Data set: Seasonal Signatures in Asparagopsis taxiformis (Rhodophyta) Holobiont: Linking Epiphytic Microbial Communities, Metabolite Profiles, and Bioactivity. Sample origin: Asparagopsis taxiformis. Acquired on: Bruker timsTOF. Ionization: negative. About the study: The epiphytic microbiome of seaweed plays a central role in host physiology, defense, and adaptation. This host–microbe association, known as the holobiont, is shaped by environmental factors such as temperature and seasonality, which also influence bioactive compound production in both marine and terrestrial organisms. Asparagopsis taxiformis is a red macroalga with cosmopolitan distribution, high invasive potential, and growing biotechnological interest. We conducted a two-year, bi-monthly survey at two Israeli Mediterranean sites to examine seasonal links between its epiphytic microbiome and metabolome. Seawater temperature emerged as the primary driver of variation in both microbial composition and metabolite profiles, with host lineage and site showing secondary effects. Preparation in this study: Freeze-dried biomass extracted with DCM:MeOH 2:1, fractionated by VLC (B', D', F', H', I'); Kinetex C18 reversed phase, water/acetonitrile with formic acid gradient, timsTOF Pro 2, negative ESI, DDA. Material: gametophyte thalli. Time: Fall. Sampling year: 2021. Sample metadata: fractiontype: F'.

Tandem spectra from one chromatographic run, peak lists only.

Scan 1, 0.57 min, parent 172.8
m/z	Abund [%]
102.0	27.8
128.9	36.8
172.8	100.0

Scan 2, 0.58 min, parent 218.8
m/z	Abund [%]
126.9	25.5
172.8	4.4
173.8	2.2
174.8	100.0

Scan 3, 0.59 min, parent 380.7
m/z	Abund [%]
126.9	100.0
380.7	45.6

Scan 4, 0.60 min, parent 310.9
m/z	Abund [%]
126.9	100.0
216.8	5.4
250.9	10.3
266.8	41.0

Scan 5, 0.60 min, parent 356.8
m/z	Abund [%]
126.9	100.0

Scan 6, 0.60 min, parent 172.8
m/z	Abund [%]
128.9	86.2
172.8	100.0

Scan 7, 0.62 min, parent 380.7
m/z	Abund [%]
126.9	100.0
380.7	47.5

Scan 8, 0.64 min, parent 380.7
m/z	Abund [%]
126.9	100.0
380.7	46.3

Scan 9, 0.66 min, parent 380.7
m/z	Abund [%]
126.9	100.0
380.7	12.9

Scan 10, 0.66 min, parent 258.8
m/z	Abund [%]
111.0	100.0

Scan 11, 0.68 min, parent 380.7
m/z	Abund [%]
126.9	100.0
380.7	11.6

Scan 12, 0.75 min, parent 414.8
m/z	Abund [%]
126.9	100.0

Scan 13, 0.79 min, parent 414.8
m/z	Abund [%]
126.9	100.0

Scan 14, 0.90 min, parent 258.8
m/z	Abund [%]
258.8	100.0

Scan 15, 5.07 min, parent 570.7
m/z	Abund [%]
126.9	100.0
270.9	45.4
286.9	23.3
314.8	36.8
326.9	36.8
328.9	22.7
382.8	29.4
408.8	23.9
488.8	44.2
490.8	55.2

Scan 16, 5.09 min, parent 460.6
m/z	Abund [%]
126.9	100.0
159.8	86.0
192.9	77.2
196.1	80.7
328.8	84.2

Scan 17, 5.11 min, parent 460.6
m/z	Abund [%]
126.9	100.0

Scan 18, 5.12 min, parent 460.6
m/z	Abund [%]
126.9	95.4
176.9	93.0
311.0	100.0

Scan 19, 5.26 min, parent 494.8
m/z	Abund [%]
126.9	100.0
153.0	18.8
181.0	18.0

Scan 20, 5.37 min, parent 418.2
m/z	Abund [%]
126.9	100.0
148.1	69.2
163.1	85.7
190.1	95.6
252.1	58.3
347.8	43.9
418.2	80.2

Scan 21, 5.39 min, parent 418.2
m/z	Abund [%]
118.0	33.6
190.1	68.2
253.1	37.3
310.1	33.6
348.8	64.6
418.2	33.6
418.2	100.0

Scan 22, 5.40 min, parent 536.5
m/z	Abund [%]
126.9	100.0
135.0	17.5
248.8	17.9
250.8	70.0
297.8	17.5

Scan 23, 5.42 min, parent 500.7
m/z	Abund [%]
126.9	100.0
440.2	35.2
500.7	24.1

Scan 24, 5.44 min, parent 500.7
m/z	Abund [%]
116.9	59.5
126.9	100.0
440.2	67.9

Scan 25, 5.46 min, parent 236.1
m/z	Abund [%]
236.1	100.0

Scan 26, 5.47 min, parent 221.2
m/z	Abund [%]
220.1	42.3
221.2	100.0

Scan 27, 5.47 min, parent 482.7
m/z	Abund [%]
126.9	100.0

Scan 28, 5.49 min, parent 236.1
m/z	Abund [%]
177.1	100.0

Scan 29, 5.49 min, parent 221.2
m/z	Abund [%]
221.2	100.0

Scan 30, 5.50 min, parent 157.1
m/z	Abund [%]
157.1	100.0

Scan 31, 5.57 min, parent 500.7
m/z	Abund [%]
126.9	100.0
206.4	37.2
258.9	26.8

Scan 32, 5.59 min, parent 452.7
m/z	Abund [%]
126.9	100.0

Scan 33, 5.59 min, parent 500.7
m/z	Abund [%]
126.9	100.0
324.8	41.6

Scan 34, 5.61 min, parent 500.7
m/z	Abund [%]
116.9	58.4
126.9	100.0

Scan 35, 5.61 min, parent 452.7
m/z	Abund [%]
126.9	100.0

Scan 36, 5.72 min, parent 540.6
m/z	Abund [%]
126.9	100.0

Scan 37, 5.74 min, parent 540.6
m/z	Abund [%]
126.9	100.0

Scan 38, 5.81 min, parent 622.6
m/z	Abund [%]
126.9	100.0
406.8	10.3
623.0	5.7

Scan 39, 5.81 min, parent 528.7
m/z	Abund [%]
126.9	100.0
228.9	35.6
250.8	39.0
288.9	51.7
291.8	39.8
340.9	44.9

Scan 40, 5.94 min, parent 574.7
m/z	Abund [%]
126.9	100.0
139.0	12.2
246.9	25.0
248.8	12.2
334.9	12.8
336.8	15.6
556.7	12.2
560.3	11.6

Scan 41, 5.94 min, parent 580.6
m/z	Abund [%]
126.9	100.0
227.4	25.1
246.9	55.5
248.9	67.8
252.8	56.9
256.9	17.5
326.8	19.4

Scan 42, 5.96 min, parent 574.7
m/z	Abund [%]
126.9	100.0
174.9	11.4
182.8	11.4
206.9	9.6
230.9	8.9
246.9	9.8
296.8	12.8
314.8	9.8
334.9	10.5
336.8	11.0

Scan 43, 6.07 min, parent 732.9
m/z	Abund [%]
126.9	100.0

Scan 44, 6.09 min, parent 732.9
m/z	Abund [%]
113.0	2.3
126.9	100.0

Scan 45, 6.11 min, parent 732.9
m/z	Abund [%]
126.9	100.0

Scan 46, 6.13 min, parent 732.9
m/z	Abund [%]
126.9	100.0

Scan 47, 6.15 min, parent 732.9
m/z	Abund [%]
126.9	100.0

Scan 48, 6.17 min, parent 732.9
m/z	Abund [%]
126.9	100.0

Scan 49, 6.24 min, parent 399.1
m/z	Abund [%]
236.1	100.0
313.1	36.0
384.1	30.2
399.1	86.8

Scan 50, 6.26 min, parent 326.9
m/z	Abund [%]
326.9	100.0
327.3	100.0

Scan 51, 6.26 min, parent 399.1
m/z	Abund [%]
136.1	26.6
174.1	33.3
236.1	100.0
269.1	18.9
313.1	18.0
399.1	68.0

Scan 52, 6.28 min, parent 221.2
m/z	Abund [%]
221.2	100.0

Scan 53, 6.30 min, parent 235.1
m/z	Abund [%]
177.1	100.0
235.1	89.4

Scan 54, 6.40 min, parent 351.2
m/z	Abund [%]
167.1	52.1
286.0	34.2
351.2	100.0

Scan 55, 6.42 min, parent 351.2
m/z	Abund [%]
221.2	47.0
267.2	33.3
351.2	100.0

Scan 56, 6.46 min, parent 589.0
m/z	Abund [%]
126.9	100.0

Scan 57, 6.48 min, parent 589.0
m/z	Abund [%]
126.9	100.0

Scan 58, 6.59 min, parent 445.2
m/z	Abund [%]
381.2	100.0
416.2	77.1

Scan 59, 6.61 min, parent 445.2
m/z	Abund [%]
126.9	100.0

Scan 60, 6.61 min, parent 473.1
m/z	Abund [%]
126.9	100.0

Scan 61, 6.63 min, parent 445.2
m/z	Abund [%]
126.9	96.6
368.2	72.9
398.1	100.0

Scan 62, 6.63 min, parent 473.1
m/z	Abund [%]
389.3	100.0

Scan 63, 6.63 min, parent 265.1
m/z	Abund [%]
265.1	100.0

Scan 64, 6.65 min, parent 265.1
m/z	Abund [%]
265.1	17.1
265.1	100.0

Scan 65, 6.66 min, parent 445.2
m/z	Abund [%]
171.1	100.0

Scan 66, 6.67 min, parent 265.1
m/z	Abund [%]
265.1	100.0

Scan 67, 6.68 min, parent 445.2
m/z	Abund [%]
126.9	97.8
134.0	100.0
371.3	84.8

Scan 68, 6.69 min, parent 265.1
m/z	Abund [%]
265.1	100.0

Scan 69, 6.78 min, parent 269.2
m/z	Abund [%]
269.2	100.0

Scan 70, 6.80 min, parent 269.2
m/z	Abund [%]
225.2	24.9
269.2	100.0

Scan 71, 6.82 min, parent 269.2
m/z	Abund [%]
225.2	21.8
269.2	100.0

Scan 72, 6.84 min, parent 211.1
m/z	Abund [%]
139.0	100.0

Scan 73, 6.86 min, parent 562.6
m/z	Abund [%]
126.9	72.9
239.9	100.0
241.9	33.9
241.9	37.3
290.8	46.6
292.8	82.2
320.8	89.8
372.8	46.6
374.7	46.6

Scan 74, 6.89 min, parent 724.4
m/z	Abund [%]
126.9	100.0
318.8	13.0
322.8	11.9
322.8	10.1
370.8	13.5
374.8	26.5
400.7	11.4
562.6	10.6
564.6	24.4
644.5	9.8

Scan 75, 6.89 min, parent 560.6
m/z	Abund [%]
117.9	25.3
126.9	95.1
161.0	24.1
211.9	22.8
239.9	100.0
240.9	25.9
240.9	56.2
241.8	30.9
242.9	27.8
318.8	67.3
320.8	33.3
322.8	24.1
372.8	42.6

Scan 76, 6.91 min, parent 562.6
m/z	Abund [%]
126.9	42.6
213.9	17.7
238.9	9.9
239.9	100.0
240.9	31.6
241.9	91.9
242.9	19.6
318.8	30.6
320.8	59.5
321.8	16.4
322.8	42.4
370.8	13.7
372.8	20.4

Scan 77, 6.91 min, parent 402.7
m/z	Abund [%]
126.9	100.0

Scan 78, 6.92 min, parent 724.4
m/z	Abund [%]
126.9	100.0
320.8	26.0
322.8	32.8
340.1	26.6
372.8	36.2
400.8	31.1
402.7	28.2
722.4	26.6
724.5	20.9

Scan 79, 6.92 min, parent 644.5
m/z	Abund [%]
121.0	33.3
126.9	100.0
218.8	33.3
318.8	35.0

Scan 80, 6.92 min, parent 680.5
m/z	Abund [%]
126.9	100.0
308.1	18.7
318.8	30.8
319.8	20.1
320.8	73.4
374.7	30.4
400.7	28.0

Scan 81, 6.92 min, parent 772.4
m/z	Abund [%]
126.9	100.0

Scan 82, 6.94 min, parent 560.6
m/z	Abund [%]
126.9	62.2
239.9	100.0
241.9	22.2
242.9	24.3
292.8	20.5
318.8	64.8
319.8	29.2
320.8	27.0
372.8	65.4

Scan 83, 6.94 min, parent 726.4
m/z	Abund [%]
126.9	100.0
225.0	28.6
320.8	39.6
366.6	24.0
372.8	26.6
374.7	33.1
374.8	24.0
403.1	31.8
404.8	52.0
647.5	24.7

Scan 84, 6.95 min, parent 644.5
m/z	Abund [%]
126.9	100.0
402.7	20.1

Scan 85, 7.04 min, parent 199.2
m/z	Abund [%]
199.2	100.0

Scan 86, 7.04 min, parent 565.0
m/z	Abund [%]
126.9	95.2
255.2	100.0
256.2	19.8
419.1	24.1
455.1	83.4
456.1	22.5
457.1	26.7
491.1	58.3
493.1	47.6
529.1	46.0
563.0	26.7
565.0	62.5

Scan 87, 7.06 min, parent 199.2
m/z	Abund [%]
199.2	100.0

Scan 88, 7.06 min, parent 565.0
m/z	Abund [%]
126.9	36.2
253.1	27.9
255.2	100.0
256.2	29.1
419.1	19.9
455.1	64.9
456.1	20.2
457.1	45.3
491.1	31.9
493.1	35.6
527.1	27.9
529.1	89.2
531.0	23.4
565.0	65.8

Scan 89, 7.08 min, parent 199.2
m/z	Abund [%]
199.2	100.0

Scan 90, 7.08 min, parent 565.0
m/z	Abund [%]
126.9	54.6
255.2	100.0
256.2	27.1
419.1	57.9
455.1	64.6
456.1	28.6
457.1	36.8
491.1	33.6
492.1	33.9
493.1	66.4
527.1	28.6
529.0	36.8
529.1	43.6
565.0	70.7

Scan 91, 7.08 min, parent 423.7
m/z	Abund [%]
342.7	22.4
423.7	100.0
